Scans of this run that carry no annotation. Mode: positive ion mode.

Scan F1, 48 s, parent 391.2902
149.0224	999
150.0265	477
151.0227	533
163.9557	222
186.9477	433
189.0106	389
218.0039	500
257.7713	466
258.8429	311
285.1137	400
296.1953	189
314.8432	377
330.1396	377
370.7147	444

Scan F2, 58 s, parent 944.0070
317.2134	999
414.2600	534
428.3741	672
500.8549	585
564.7482	620
608.8796	500
627.5701	775
636.7376	809
637.9134	568
666.8060	517
683.2703	620
708.7512	672
850.5027	775
864.9759	620

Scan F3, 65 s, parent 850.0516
368.9727	411
391.9248	467
424.7566	476
451.9559	345
456.7455	327
574.7338	392
581.2653	336
675.9802	411
676.2648	467
678.0309	364
682.6719	392
790.9509	336
808.0079	999
808.9924	345

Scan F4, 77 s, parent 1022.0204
140.9623	366
191.1947	49
430.8822	307
628.2832	247
721.6478	129
737.6956	267
758.6819	178
799.8703	228
801.3514	366
943.9553	475
943.9944	999
944.6649	218
946.9848	346
947.0706	307

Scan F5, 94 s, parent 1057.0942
132.9072	261
136.0728	306
413.2684	291
477.8349	380
501.1003	239
523.8020	239
584.6825	418
904.0590	276
922.0136	239
943.8645	276
943.9926	999
944.0724	239
944.9564	276
960.6374	224

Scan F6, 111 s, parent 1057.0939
114.1066	264
136.0716	185
137.0834	164
154.0931	370
612.7710	264
700.6892	185
710.8569	201
742.9601	190
797.6661	254
818.8335	196
921.9925	164
943.9771	999
944.7350	211
945.0105	386

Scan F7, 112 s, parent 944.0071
259.0961	743
308.7529	743
318.1859	813
439.8071	999
469.8723	674
483.8362	836
547.8594	674
579.1474	743
628.5687	836
767.6508	906
768.4065	767
769.0576	860
772.8486	743
867.7599	836

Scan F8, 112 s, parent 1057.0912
123.0782	432
136.0750	999
136.0949	365
137.0765	432
418.8875	336
625.7028	355
928.3921	307
943.9114	509
943.9838	778
944.0733	327
945.0095	384
945.0485	509
945.9945	317
1011.9891	394

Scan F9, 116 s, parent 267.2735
122.9037	999
138.9141	351
138.9610	211
154.0955	343
166.0568	320
198.9193	250

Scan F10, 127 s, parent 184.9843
98.9656	541
114.9564	312
115.9659	437
116.9724	999
120.9566	343
126.9687	833
130.9663	500
174.9865	333

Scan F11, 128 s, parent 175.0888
107.0914	940
138.9446	999
140.9105	999
156.9624	793

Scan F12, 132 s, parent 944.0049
226.9536	243
440.8336	318
498.4924	514
615.7744	196
785.7148	271
794.1727	243
803.8210	187
944.0070	999

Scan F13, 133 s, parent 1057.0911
136.0720	583
609.7932	167
665.6088	153
789.1272	158
841.0273	191
841.1024	163
913.5983	167
943.9834	999
944.9643	263
944.9737	201
945.1971	148
946.0001	263
1015.8721	253
1039.9281	205

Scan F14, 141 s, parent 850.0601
133.9810	313
292.9161	343
327.2061	275
359.9492	282
385.9474	259
506.7524	275
543.9758	351
560.3446	297
566.9694	297
568.9235	351
597.8561	336
642.6986	305
693.9779	297
808.0010	999

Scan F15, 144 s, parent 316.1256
107.0468	999
119.0837	510
126.0124	459
128.0041	459
135.0845	357
154.0166	398
158.9963	520
161.0785	489
171.9747	449
172.9732	418
179.0168	408
227.8845	367
253.1684	398
260.0559	560

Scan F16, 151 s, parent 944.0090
189.0052	652
448.8646	734
481.7763	611
516.7476	774
523.2103	999
546.7929	713
552.8879	428
576.1384	754
620.8777	489
686.7143	673
697.9105	469
796.1438	571
901.9722	611
926.7076	611

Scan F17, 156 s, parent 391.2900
113.1328	461
147.0814	494
149.0241	999
150.0190	395
168.9808	154
302.9675	318
309.1548	461
310.1495	340
325.1461	132
327.1698	307
330.2659	274
331.2142	406
342.2435	351
367.8383	252

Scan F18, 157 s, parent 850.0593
82.0814	376
248.1296	524
317.9335	415
359.9753	534
460.7870	485
493.3954	425
501.8131	534
512.7463	435
521.0450	356
571.7272	336
665.7118	366
807.9495	455
808.0007	999
809.0125	781

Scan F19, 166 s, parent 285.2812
152.1057	516
154.0980	516
170.0485	615
171.0999	604
178.0706	549
179.0843	659
206.0718	439
207.0844	900
208.9316	428
217.0732	516
234.9538	494
235.0803	999
236.0778	505
253.1143	549

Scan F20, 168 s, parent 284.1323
114.1044	243
161.8801	180
168.0508	193
178.0763	218
179.0870	298
181.9847	193
189.0723	512
207.0784	718
208.0895	260
216.9530	235
222.9924	193
223.0697	231
235.0734	999
253.0937	239

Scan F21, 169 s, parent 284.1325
108.0927	163
114.9629	152
168.0766	172
179.0849	346
189.0667	540
207.0784	999
208.0842	208
211.0226	144
213.9266	166
218.0679	141
235.0771	847
236.0803	205
253.0806	267
254.0906	318

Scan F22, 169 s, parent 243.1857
95.0812	213
102.0904	999
116.0624	199
121.1055	273
123.0517	166
123.1171	227
128.1099	185
133.9740	180
167.0692	407
168.0766	143
174.0296	199
183.0603	139
196.1112	314
197.1157	134

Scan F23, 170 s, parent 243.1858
52.9762	129
95.0888	172
102.0913	999
103.0976	274
117.0552	115
118.0702	115
118.9556	107
123.1169	339
128.1063	170
167.0726	373
168.0783	113
180.1209	117
182.9150	107
196.1106	123

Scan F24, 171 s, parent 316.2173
56.0172	266
62.9369	358
99.0463	999
102.0934	439
105.0702	271
123.0804	271
144.0702	277
158.0589	370
159.0664	918
210.0868	289
216.1231	635
217.1222	375
244.0491	277
260.0547	318

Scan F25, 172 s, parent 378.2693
133.1046	71
139.0760	63
157.0936	62
197.0961	63
199.1468	64
225.1674	72
253.0225	74
268.1829	65
294.1947	70
343.2381	97
360.2530	726
361.2534	97
362.2511	95
378.2648	999

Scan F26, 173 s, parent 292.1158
65.9322	361
102.0476	319
104.0505	295
128.0508	451
129.0562	656
130.0683	470
145.0657	307
167.0717	999
168.0808	349
192.0113	355
195.9243	295
202.0389	421
202.1114	488
210.0435	289

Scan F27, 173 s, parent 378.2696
61.9930	313
110.0938	372
120.1262	302
142.0823	319
197.1324	349
199.1496	349
202.0332	319
227.1278	290
228.1668	290
237.1708	390
329.2215	290
344.2496	325
360.2500	999
361.2613	508

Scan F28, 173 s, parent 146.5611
50.9717	119
66.0826	117
102.0457	601
105.0549	273
116.1009	119
117.8510	125
127.9207	125
128.0491	291
129.0569	999
129.0909	119
130.0545	371
132.0408	172
133.0538	122
145.0506	249

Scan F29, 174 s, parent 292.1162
99.0923	567
104.0515	362
105.0559	213
116.0469	345
128.0497	673
129.0579	999
130.0650	332
132.0435	390
145.0499	243
146.0606	643
147.0639	454
156.0536	494
167.0721	492
194.0271	356

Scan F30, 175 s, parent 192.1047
106.0664	477
107.0725	389
108.0243	251
108.0811	213
121.0814	222
122.0601	213
131.0688	234
134.0599	681
148.0789	268
149.0820	293
150.0898	999
168.0766	184
174.1083	217
181.0786	343

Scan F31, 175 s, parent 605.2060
148.0050	231
222.8647	181
228.1307	226
262.2933	211
288.1631	186
293.1067	176
311.0722	171
314.0932	999
315.0963	336
317.1002	171
333.1042	186
343.4082	201
362.1653	196
368.8584	181

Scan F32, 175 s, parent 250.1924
47.9169	211
102.0928	244
116.1075	999
118.1321	188
120.0608	216
123.1165	520
124.1181	244
128.1054	188
138.0615	216
147.0743	192
164.9178	188
167.0383	206
208.9402	174
234.9569	366

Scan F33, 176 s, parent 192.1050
51.9297	187
106.0628	539
121.0823	183
122.0589	341
123.8943	183
133.0817	190
134.0590	507
142.8902	183
149.0833	320
149.9534	183
150.0896	712
175.8988	194
181.0800	183
192.1021	999

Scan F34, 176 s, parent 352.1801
118.0706	150
119.1489	153
120.0824	260
122.0998	272
123.0826	168
138.0913	389
139.0784	147
156.1034	138
230.1042	144
305.1439	150
306.1782	135
324.1768	251
350.1985	144
352.1780	999

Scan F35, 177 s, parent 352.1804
94.0660	448
96.0797	180
106.0769	207
107.0503	184
111.0343	190
118.0636	374
120.0812	999
123.0781	314
123.0960	197
138.0914	441
188.8577	194
212.9325	194
324.1801	508
350.1900	254

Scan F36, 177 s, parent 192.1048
101.9480	163
106.0660	850
107.0699	315
108.0812	264
110.0659	173
122.0586	247
130.0684	156
131.8815	176
134.0626	833
148.0765	193
149.0826	247
150.0920	379
181.0767	471
192.1051	999

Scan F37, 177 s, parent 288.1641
91.0512	208
93.0715	208
103.0550	366
105.0683	340
121.0648	999
128.0898	174
133.0727	154
150.0936	166
167.0780	721
170.0773	162
202.0413	216
202.1029	177
209.0441	201
271.1379	162

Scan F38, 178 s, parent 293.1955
61.9477	282
102.0898	261
111.0784	261
143.0974	389
145.0468	348
166.0138	287
166.0636	364
167.0724	999
168.0738	727
201.9911	241
202.0408	271
202.1068	379
203.0419	271
229.1242	277

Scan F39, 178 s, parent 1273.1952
103.9310	72
178.1180	82
210.9101	81
242.1348	65
304.6785	72
322.1642	65
324.1835	104
334.0753	100
334.2791	67
352.1744	999
353.1805	321
354.1721	77
651.8746	79
1220.0123	65

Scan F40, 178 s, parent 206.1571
44.9153	235
103.0543	246
103.9330	235
107.0524	262
108.0553	176
118.0717	235
119.0846	481
128.0312	305
132.0530	411
139.0856	246
146.9611	176
147.0830	999
148.0803	192
167.0695	214

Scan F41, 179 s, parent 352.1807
91.8880	907
119.0686	869
120.0810	814
121.0904	832
130.8732	796
145.0444	832
162.0071	777
206.1279	851
220.1311	944
221.1333	999
227.1372	777
260.9225	851
265.1705	796
276.1651	925

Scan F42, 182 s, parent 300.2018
84.9038	262
95.0860	272
99.0468	257
116.1062	605
123.1165	257
143.0945	999
145.0461	600
156.1157	323
159.0628	313
198.1817	313
202.1039	373
227.1389	278
245.1467	353
290.8994	313

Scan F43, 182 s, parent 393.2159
121.0310	455
124.9376	392
149.0257	999
150.0337	401
151.0373	517
202.1079	410
203.1011	366
221.0706	473
229.1298	384
244.0832	366
277.0255	348
281.1417	321
303.8031	294
316.8875	339

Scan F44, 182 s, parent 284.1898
83.9310	243
95.0826	252
102.0957	495
115.9937	220
123.1168	990
124.1225	376
145.0483	999
162.0751	234
166.1546	225
202.1063	985
203.1068	339
228.1337	247
243.1295	234
284.1909	417

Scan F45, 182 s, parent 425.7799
99.8745	212
123.1160	252
133.1046	149
145.0508	156
184.1326	212
202.1077	999
221.0351	168
245.1487	311
285.1774	162
314.3594	159
325.7099	177
327.2311	187
345.0265	184
345.1808	265

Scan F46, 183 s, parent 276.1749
98.8686	106
117.0765	123
145.0459	162
146.0571	115
147.0645	474
148.0785	111
161.0837	183
161.8471	111
162.0915	999
163.0927	166
177.1119	106
188.1077	198
202.1067	113
234.9415	172

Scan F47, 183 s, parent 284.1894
69.9510	234
106.0578	207
115.0631	215
117.8444	183
123.1185	226
127.0420	187
143.0928	199
145.0505	999
146.0477	230
156.1032	226
170.0147	195
184.1794	203
202.1053	734
277.0850	195

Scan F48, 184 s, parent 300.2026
99.0431	344
102.0916	827
103.0966	282
123.1194	599
140.0848	351
145.0483	889
147.9857	310
167.0847	344
201.9767	413
202.1080	999
216.1283	324
221.0885	296
223.1204	310
226.1511	338

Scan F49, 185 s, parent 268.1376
105.0396	66
116.1070	118
127.8690	70
167.0075	69
189.0675	311
190.0781	381
191.0849	999
192.0894	394
201.0701	122
202.0786	110
219.0805	510
220.0840	121
237.0915	342
238.0977	119

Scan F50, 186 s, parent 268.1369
107.9686	139
116.1059	141
123.1225	125
133.0841	157
145.0469	125
177.0464	146
189.0725	325
190.0784	392
191.0857	999
192.0926	202
219.0824	663
220.0745	160
236.0995	155
237.0923	240

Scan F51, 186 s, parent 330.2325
100.1095	169
106.0662	297
115.0376	182
116.1069	999
117.1048	228
123.0783	205
123.1197	237
138.9682	160
141.9142	169
148.0730	233
255.2120	182
265.9000	173
298.1649	214
328.0565	187

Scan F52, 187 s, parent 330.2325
70.0644	75
86.0909	66
95.0842	82
115.0383	237
116.1074	999
117.1097	109
122.8377	58
123.1135	304
124.1170	68
142.1223	233
154.0710	63
198.1903	64
214.9468	68
223.9447	58

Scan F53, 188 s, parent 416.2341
95.0862	162
115.0387	505
123.1208	332
145.0515	198
153.0351	243
159.0649	570
176.0889	162
202.1075	230
203.1070	186
216.1245	999
217.1278	202
218.1421	190
221.0774	704
389.2429	174

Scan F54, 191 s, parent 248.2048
91.0541	140
107.0482	309
112.9931	222
117.0680	226
119.0835	147
131.0483	339
132.0538	155
132.0824	185
135.0057	143
136.0669	158
146.9680	158
147.0809	999
148.0728	128
230.0768	155

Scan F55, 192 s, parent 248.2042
55.0237	175
72.8963	184
103.0542	129
107.0496	370
108.0503	135
119.0884	290
129.9980	138
131.0489	261
132.0567	227
133.0566	149
147.0801	999
148.0889	138
149.0895	135
158.0842	138

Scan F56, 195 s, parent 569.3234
117.9635	148
156.9451	165
185.1128	190
195.8744	152
283.1781	254
316.0206	169
331.0554	161
373.1332	212
378.8565	199
388.9094	288
426.3342	199
466.9477	148
533.8030	157
569.3177	999

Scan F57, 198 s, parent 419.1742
151.0080	284
186.9694	201
195.0311	213
218.0097	248
221.0764	999
221.1151	207
222.0869	355
243.9962	213
256.1282	284
290.0989	213
339.1871	189
349.8185	195
377.7372	230
381.0363	154

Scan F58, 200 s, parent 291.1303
102.0911	23
140.1416	38
145.0680	22
153.9893	23
166.0685	71
167.0734	999
167.1169	32
168.0749	167
181.0917	25
201.0319	46
201.0895	34
202.0413	224
204.0358	54
205.0381	36

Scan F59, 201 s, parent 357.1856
117.0570	271
124.0361	222
143.0937	382
144.0899	292
150.9885	193
159.0668	403
160.0728	243
198.1117	337
202.1061	280
203.1164	210
216.1226	588
277.1713	432
339.1678	999
340.1760	292

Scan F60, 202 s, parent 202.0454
66.0827	116
84.9498	96
91.0504	137
98.0373	116
118.0565	140
133.9672	101
138.9565	120
140.0662	132
146.0143	87
166.0658	349
167.0741	999
168.0771	108
174.0953	91
176.0652	101

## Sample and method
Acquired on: maXis
This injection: dose: 10 µM; run type: standard; extract: methanol
Study: NIH Pharmacologically Active Library
